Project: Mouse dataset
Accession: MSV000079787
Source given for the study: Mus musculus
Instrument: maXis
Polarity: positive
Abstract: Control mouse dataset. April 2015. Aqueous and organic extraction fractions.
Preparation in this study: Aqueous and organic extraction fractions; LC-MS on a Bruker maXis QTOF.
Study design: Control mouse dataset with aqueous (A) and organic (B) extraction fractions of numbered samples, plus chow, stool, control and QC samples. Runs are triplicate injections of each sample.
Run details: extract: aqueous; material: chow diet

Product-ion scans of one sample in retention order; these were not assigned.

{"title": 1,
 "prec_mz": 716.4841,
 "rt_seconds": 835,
 "peaks": [[186.1213, 3], [419.2630, 4], [439.2792, 3], [674.6746, 3], [674.9283, 2], [697.4897, 3], [699.9751, 2], [700.4572, 2], [714.9643, 4], [716.4850, 100]]}

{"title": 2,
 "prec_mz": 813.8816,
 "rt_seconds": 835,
 "peaks": [[184.0723, 6], [351.2102, 4], [675.1973, 3], [723.4951, 4], [794.1964, 8], [794.5290, 4], [795.7652, 3], [810.1940, 4], [811.5580, 4], [813.8792, 100]]}

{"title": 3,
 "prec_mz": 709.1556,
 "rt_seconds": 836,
 "peaks": [[342.2219, 76], [361.2179, 69], [395.2476, 73], [402.7595, 70], [438.2784, 66], [453.7981, 100], [467.3072, 61], [468.3098, 69], [511.3257, 97], [612.4115, 65]]}

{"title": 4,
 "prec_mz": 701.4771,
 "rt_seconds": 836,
 "peaks": [[137.1065, 8], [166.1237, 10], [233.1764, 9], [344.2186, 10], [447.2866, 10], [467.8084, 12], [682.1296, 19], [682.4647, 12], [699.9586, 22], [701.4734, 100]]}

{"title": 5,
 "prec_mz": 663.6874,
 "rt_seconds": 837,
 "peaks": [[351.7265, 24], [380.2405, 29], [380.7483, 23], [409.2630, 35], [409.7661, 32], [439.2991, 30], [447.2925, 31], [496.3260, 33], [603.4021, 25], [663.6899, 100]]}

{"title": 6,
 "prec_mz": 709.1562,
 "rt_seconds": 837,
 "peaks": [[172.1058, 81], [342.2123, 63], [395.2487, 74], [453.2850, 100], [482.3157, 77], [496.3123, 91], [554.3737, 70], [598.3966, 62], [707.1292, 67], [707.4548, 70]]}

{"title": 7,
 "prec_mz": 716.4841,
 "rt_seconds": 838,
 "peaks": [[389.2479, 3], [447.2892, 3], [476.8102, 3], [667.7852, 3], [678.1904, 3], [679.4523, 3], [700.4654, 3], [700.7213, 4], [709.4594, 3], [716.4861, 100]]}

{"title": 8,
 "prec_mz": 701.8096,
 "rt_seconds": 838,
 "peaks": [[108.0826, 3], [117.0915, 4], [175.1339, 4], [505.3248, 4], [637.4858, 4], [682.1317, 4], [685.7028, 3], [699.9582, 13], [700.2084, 23], [701.8109, 100]]}

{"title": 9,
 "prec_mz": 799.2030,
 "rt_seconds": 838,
 "peaks": [[175.1328, 5], [758.7486, 9], [759.2525, 6], [779.5093, 5], [779.8576, 7], [780.1790, 6], [793.3874, 4], [795.5359, 7], [796.8662, 4], [799.2045, 100]]}

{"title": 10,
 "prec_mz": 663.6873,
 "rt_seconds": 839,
 "peaks": [[186.1217, 30], [342.2227, 29], [351.2203, 38], [380.7448, 29], [409.2651, 70], [438.2838, 32], [447.2971, 45], [448.2953, 33], [496.3269, 31], [663.6882, 100]]}

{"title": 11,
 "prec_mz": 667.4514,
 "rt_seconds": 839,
 "peaks": [[244.1632, 2], [371.2366, 2], [409.2592, 2], [438.7890, 2], [447.2957, 4], [467.3056, 2], [663.6932, 4], [664.1827, 4], [664.4442, 3], [667.4516, 100]]}

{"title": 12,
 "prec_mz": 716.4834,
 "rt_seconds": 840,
 "peaks": [[184.0785, 5], [453.2986, 4], [678.4492, 4], [699.9778, 4], [700.2215, 4], [700.7003, 4], [714.4875, 4], [714.7217, 4], [714.9717, 7], [716.4824, 100]]}

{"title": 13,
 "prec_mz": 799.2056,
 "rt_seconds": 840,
 "peaks": [[461.7808, 5], [758.7669, 4], [759.0010, 3], [779.5143, 5], [779.8475, 4], [780.5104, 4], [780.5323, 4], [784.0108, 5], [785.0005, 4], [799.2026, 100]]}

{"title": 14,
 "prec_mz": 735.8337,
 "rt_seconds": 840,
 "peaks": [[175.1346, 11], [184.0717, 25], [230.1429, 8], [467.3001, 7], [716.4892, 11], [732.1501, 7], [733.2118, 13], [733.4755, 15], [733.7107, 9], [735.8337, 100]]}

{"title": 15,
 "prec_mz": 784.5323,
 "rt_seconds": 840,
 "peaks": [[184.0740, 63], [185.0752, 8], [760.8370, 9], [764.8524, 12], [765.1885, 10], [765.2859, 8], [765.5062, 11], [780.5187, 7], [781.0104, 8], [784.5291, 100]]}

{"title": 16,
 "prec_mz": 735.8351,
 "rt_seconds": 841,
 "peaks": [[117.0889, 6], [184.0743, 13], [447.2821, 5], [468.3046, 5], [716.4811, 5], [732.1761, 4], [733.2174, 5], [733.4896, 7], [733.7307, 6], [735.8302, 100]]}

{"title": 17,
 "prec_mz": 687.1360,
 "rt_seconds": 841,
 "peaks": [[175.1327, 7], [555.3597, 6], [561.3486, 5], [667.4545, 9], [667.7849, 10], [668.1109, 7], [679.4552, 4], [683.4750, 5], [685.4551, 8], [687.1345, 100]]}

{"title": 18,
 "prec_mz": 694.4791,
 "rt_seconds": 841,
 "peaks": [[117.0887, 91], [175.1333, 90], [380.2480, 75], [402.2689, 100], [431.2820, 89], [518.8431, 71], [546.3571, 78], [668.4345, 85], [678.1971, 88], [692.4487, 74]]}

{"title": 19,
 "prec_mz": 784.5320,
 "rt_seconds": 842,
 "peaks": [[175.1348, 7], [184.0729, 45], [185.0759, 8], [764.8434, 8], [765.1766, 7], [765.5192, 10], [780.7892, 9], [781.2101, 11], [782.5538, 6], [784.5304, 100]]}

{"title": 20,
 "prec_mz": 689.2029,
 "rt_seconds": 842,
 "peaks": [[175.1316, 6], [667.4485, 10], [667.7920, 13], [678.4495, 6], [685.9427, 7], [686.2073, 8], [686.7987, 73], [687.1333, 100], [687.4678, 49], [689.2056, 26]]}

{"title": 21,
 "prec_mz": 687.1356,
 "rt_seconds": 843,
 "peaks": [[137.1043, 3], [175.1376, 3], [186.1244, 3], [389.2522, 3], [438.3016, 3], [563.3679, 5], [667.4617, 5], [667.7959, 3], [685.4432, 5], [687.1344, 100]]}

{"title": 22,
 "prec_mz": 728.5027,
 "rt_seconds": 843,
 "peaks": [[409.2657, 52], [477.3105, 34], [511.3240, 38], [689.4553, 38], [711.4634, 51], [725.4767, 77], [725.7161, 97], [725.9810, 100], [726.2274, 84], [726.4966, 49]]}

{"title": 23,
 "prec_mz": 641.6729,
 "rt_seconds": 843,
 "peaks": [[245.1658, 14], [343.7058, 15], [409.7599, 19], [554.8676, 22], [605.4249, 14], [626.8989, 15], [633.3177, 15], [639.1133, 15], [639.4127, 20], [641.6782, 100]]}

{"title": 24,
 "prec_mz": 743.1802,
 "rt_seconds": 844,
 "peaks": [[446.2877, 83], [447.2975, 73], [475.3047, 77], [533.3439, 88], [603.5312, 57], [686.7959, 75], [687.1412, 100], [687.4680, 59], [740.2315, 73], [741.1516, 98]]}

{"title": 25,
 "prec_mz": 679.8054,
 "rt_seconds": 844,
 "peaks": [[380.2423, 27], [389.2465, 35], [409.2648, 28], [438.2919, 27], [447.2921, 32], [467.3136, 42], [496.3291, 41], [525.3569, 27], [677.9489, 80], [678.1984, 100]]}

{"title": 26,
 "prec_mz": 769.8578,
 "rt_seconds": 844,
 "peaks": [[505.3376, 8], [716.8179, 9], [725.9659, 8], [750.1713, 10], [750.5010, 11], [751.4948, 8], [765.8626, 10], [766.2114, 10], [766.8529, 9], [769.8518, 100]]}

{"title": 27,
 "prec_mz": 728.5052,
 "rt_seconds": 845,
 "peaks": [[467.8115, 40], [482.8213, 35], [496.8269, 36], [535.3442, 35], [725.4700, 55], [725.7235, 82], [725.9775, 100], [726.1557, 36], [726.2252, 73], [726.4800, 54]]}

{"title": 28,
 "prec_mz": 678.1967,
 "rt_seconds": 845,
 "peaks": [[313.1950, 23], [380.2484, 23], [409.2669, 25], [438.2846, 26], [438.7860, 21], [467.3072, 26], [496.3298, 31], [525.3492, 30], [675.1921, 21], [678.1961, 100]]}

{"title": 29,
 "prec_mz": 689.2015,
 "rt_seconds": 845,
 "peaks": [[668.1268, 3], [685.9761, 3], [686.4603, 4], [686.7981, 96], [687.1347, 100], [687.4677, 73], [689.2056, 13]]}

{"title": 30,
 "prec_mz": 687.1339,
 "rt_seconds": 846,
 "peaks": [[389.2455, 2], [438.2859, 2], [447.2910, 2], [467.3016, 2], [525.8426, 2], [563.3810, 2], [621.4133, 3], [667.4594, 4], [667.7810, 2], [687.1328, 100]]}

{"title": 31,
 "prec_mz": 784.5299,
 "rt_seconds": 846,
 "peaks": [[117.0898, 3], [184.0726, 12], [351.2196, 3], [448.3021, 3], [730.8297, 3], [731.1356, 3], [765.5278, 3], [780.8762, 3], [782.8499, 3], [784.5305, 100]]}

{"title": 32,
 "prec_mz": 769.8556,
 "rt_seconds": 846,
 "peaks": [[661.4350, 4], [715.2061, 5], [716.4915, 5], [725.4862, 5], [750.1638, 6], [750.5021, 6], [765.5120, 4], [765.8708, 6], [766.5271, 5], [769.8525, 100]]}

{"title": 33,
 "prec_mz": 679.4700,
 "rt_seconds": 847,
 "peaks": [[117.0876, 39], [342.2242, 42], [380.2438, 49], [409.2675, 64], [438.2828, 59], [447.2905, 40], [467.3050, 85], [496.8355, 40], [525.8531, 39], [677.9459, 100]]}

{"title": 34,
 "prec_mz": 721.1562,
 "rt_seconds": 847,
 "peaks": [[108.0873, 6], [117.0893, 5], [175.1293, 7], [491.3192, 5], [667.4504, 8], [677.9312, 6], [701.7930, 7], [701.8269, 8], [719.4824, 6], [721.1574, 100]]}

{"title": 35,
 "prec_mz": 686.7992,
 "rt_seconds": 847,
 "peaks": [[203.0903, 2], [380.2482, 2], [438.2838, 3], [467.3030, 2], [487.3335, 1], [495.3237, 2], [496.3240, 2], [505.3305, 3], [667.4410, 2], [686.7985, 100]]}

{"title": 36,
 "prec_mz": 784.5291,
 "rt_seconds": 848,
 "peaks": [[146.9833, 2], [175.1353, 2], [184.0741, 6], [380.2450, 2], [410.2535, 2], [439.7634, 2], [482.3102, 2], [603.3928, 2], [782.5449, 3], [784.5303, 100]]}

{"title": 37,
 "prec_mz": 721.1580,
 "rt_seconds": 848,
 "peaks": [[166.1267, 4], [175.1323, 7], [233.1730, 7], [380.2372, 5], [667.4667, 5], [678.4564, 5], [701.8161, 6], [703.7125, 4], [704.2141, 4], [721.1578, 100]]}

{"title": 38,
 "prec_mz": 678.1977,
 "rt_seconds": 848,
 "peaks": [[351.2227, 28], [380.2460, 41], [389.2488, 28], [409.2627, 35], [438.2885, 42], [438.7829, 32], [467.3059, 37], [496.3271, 31], [496.8328, 42], [678.1967, 100]]}

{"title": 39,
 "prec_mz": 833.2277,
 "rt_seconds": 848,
 "peaks": [[308.1863, 4], [374.7349, 4], [738.4972, 5], [795.5363, 6], [810.0500, 4], [812.9982, 4], [829.2276, 8], [829.5543, 7], [831.5087, 5], [833.2289, 100]]}

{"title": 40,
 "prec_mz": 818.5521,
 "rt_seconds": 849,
 "peaks": [[115.0751, 6], [157.1236, 4], [165.1085, 5], [576.8948, 5], [765.1932, 6], [798.8708, 5], [799.2008, 7], [814.5382, 10], [814.8545, 5], [818.5503, 100]]}

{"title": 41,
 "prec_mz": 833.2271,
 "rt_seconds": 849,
 "peaks": [[157.1236, 6], [613.8998, 4], [687.1261, 6], [701.7977, 4], [747.7852, 4], [770.5194, 4], [800.5445, 4], [829.2490, 6], [831.5387, 5], [833.2307, 100]]}

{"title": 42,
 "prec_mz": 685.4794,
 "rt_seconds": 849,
 "peaks": [[197.1107, 39], [408.7649, 40], [409.2664, 53], [438.7809, 38], [467.3071, 43], [505.3370, 40], [621.4182, 59], [641.4272, 52], [679.4541, 52], [682.4668, 100]]}

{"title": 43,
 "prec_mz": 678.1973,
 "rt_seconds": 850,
 "peaks": [[342.2158, 20], [351.2213, 21], [380.2422, 34], [389.2477, 24], [409.2677, 36], [409.7706, 21], [438.2883, 34], [438.7809, 27], [467.3099, 49], [678.2011, 100]]}

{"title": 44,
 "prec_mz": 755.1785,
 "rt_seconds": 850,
 "peaks": [[184.0695, 5], [424.7847, 6], [563.3648, 6], [701.4713, 7], [714.9765, 6], [736.1602, 6], [751.2480, 5], [751.5155, 9], [751.9934, 7], [755.1768, 100]]}

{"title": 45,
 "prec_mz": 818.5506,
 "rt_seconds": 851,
 "peaks": [[344.2296, 3], [382.7327, 3], [554.3683, 4], [692.9577, 3], [703.7341, 3], [763.4314, 3], [798.3837, 4], [799.2007, 4], [814.5555, 4], [818.5543, 100]]}

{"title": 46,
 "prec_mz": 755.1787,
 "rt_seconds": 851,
 "peaks": [[175.1315, 4], [701.4879, 6], [714.7062, 6], [714.9822, 5], [715.2261, 4], [735.8306, 6], [736.4833, 5], [751.5064, 10], [751.7430, 9], [755.1790, 100]]}

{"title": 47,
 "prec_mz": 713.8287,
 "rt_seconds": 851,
 "peaks": [[402.2591, 97], [402.7604, 73], [438.2873, 71], [447.2900, 65], [460.2963, 100], [489.3185, 91], [491.3189, 76], [505.3376, 89], [518.3378, 67], [711.4652, 83]]}

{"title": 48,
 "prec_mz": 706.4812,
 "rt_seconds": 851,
 "peaks": [[409.2531, 7], [639.4910, 19], [640.5010, 10], [686.7959, 19], [687.1324, 18], [687.7957, 7], [703.7183, 18], [703.9659, 25], [704.2133, 19], [706.4810, 100]]}

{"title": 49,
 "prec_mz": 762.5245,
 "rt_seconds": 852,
 "peaks": [[175.1335, 51], [184.0747, 100], [186.1264, 57], [409.2682, 68], [475.3049, 64], [475.8086, 61], [533.3501, 78], [598.9033, 47], [706.4714, 60], [760.8505, 48]]}

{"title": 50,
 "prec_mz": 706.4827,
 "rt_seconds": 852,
 "peaks": [[117.0919, 6], [639.4979, 15], [686.7966, 11], [687.4621, 7], [703.4682, 12], [703.7194, 20], [703.9675, 16], [704.2199, 15], [704.4619, 11], [706.4821, 100]]}

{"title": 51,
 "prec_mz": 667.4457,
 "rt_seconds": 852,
 "peaks": [[175.1277, 6], [373.2183, 5], [576.3834, 6], [597.3746, 5], [613.4379, 5], [634.1736, 8], [663.7071, 5], [663.9232, 8], [664.4570, 5], [667.4464, 100]]}

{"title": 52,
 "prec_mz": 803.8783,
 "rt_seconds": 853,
 "peaks": [[714.9606, 4], [750.1611, 5], [750.8376, 5], [762.0089, 8], [762.2534, 4], [762.5020, 6], [784.5403, 10], [799.5092, 4], [799.6003, 5], [803.8742, 100]]}

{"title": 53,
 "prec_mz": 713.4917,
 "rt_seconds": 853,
 "peaks": [[373.2346, 69], [380.2490, 62], [402.2594, 100], [409.2657, 81], [447.2934, 69], [489.3139, 67], [496.8372, 72], [687.4731, 73], [711.4752, 79], [711.8113, 64]]}

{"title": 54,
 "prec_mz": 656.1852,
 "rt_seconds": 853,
 "peaks": [[323.1997, 7], [409.2784, 8], [467.2992, 10], [533.3630, 8], [612.9099, 7], [640.0713, 7], [650.1304, 7], [653.1879, 9], [653.4400, 9], [656.1833, 100]]}

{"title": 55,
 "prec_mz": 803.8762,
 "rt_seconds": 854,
 "peaks": [[175.1349, 4], [467.3013, 4], [584.8743, 4], [639.4961, 5], [754.8466, 4], [784.1899, 5], [784.5273, 5], [787.7663, 5], [800.5452, 4], [803.8765, 100]]}

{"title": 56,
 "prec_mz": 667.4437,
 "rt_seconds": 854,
 "peaks": [[117.0892, 9], [175.1309, 8], [389.2474, 6], [447.2953, 6], [505.3392, 8], [525.3514, 8], [657.4358, 6], [663.4474, 6], [664.4221, 8], [667.4470, 100]]}

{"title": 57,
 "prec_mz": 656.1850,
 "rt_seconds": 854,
 "peaks": [[261.1358, 8], [262.2497, 7], [431.7652, 7], [516.3534, 9], [557.5236, 7], [652.6856, 11], [652.9356, 7], [653.1832, 16], [654.4308, 7], [656.1814, 100]]}

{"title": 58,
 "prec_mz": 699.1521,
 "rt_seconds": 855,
 "peaks": [[380.2453, 85], [389.2386, 54], [409.2647, 58], [409.7659, 63], [438.2847, 100], [447.2961, 54], [467.3058, 93], [496.3246, 67], [496.8291, 64], [525.8384, 65]]}

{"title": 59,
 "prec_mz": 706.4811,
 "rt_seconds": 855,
 "peaks": [[175.1328, 2], [409.2637, 3], [447.2910, 3], [639.4963, 3], [703.4701, 6], [703.7167, 8], [703.9659, 7], [704.2147, 5], [704.4637, 3], [706.4813, 100]]}

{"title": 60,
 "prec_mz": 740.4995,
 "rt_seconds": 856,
 "peaks": [[137.1017, 6], [686.7994, 8], [687.1292, 8], [687.4719, 13], [720.8323, 15], [721.1459, 8], [721.5028, 12], [737.2393, 9], [737.4950, 8], [740.5025, 100]]}
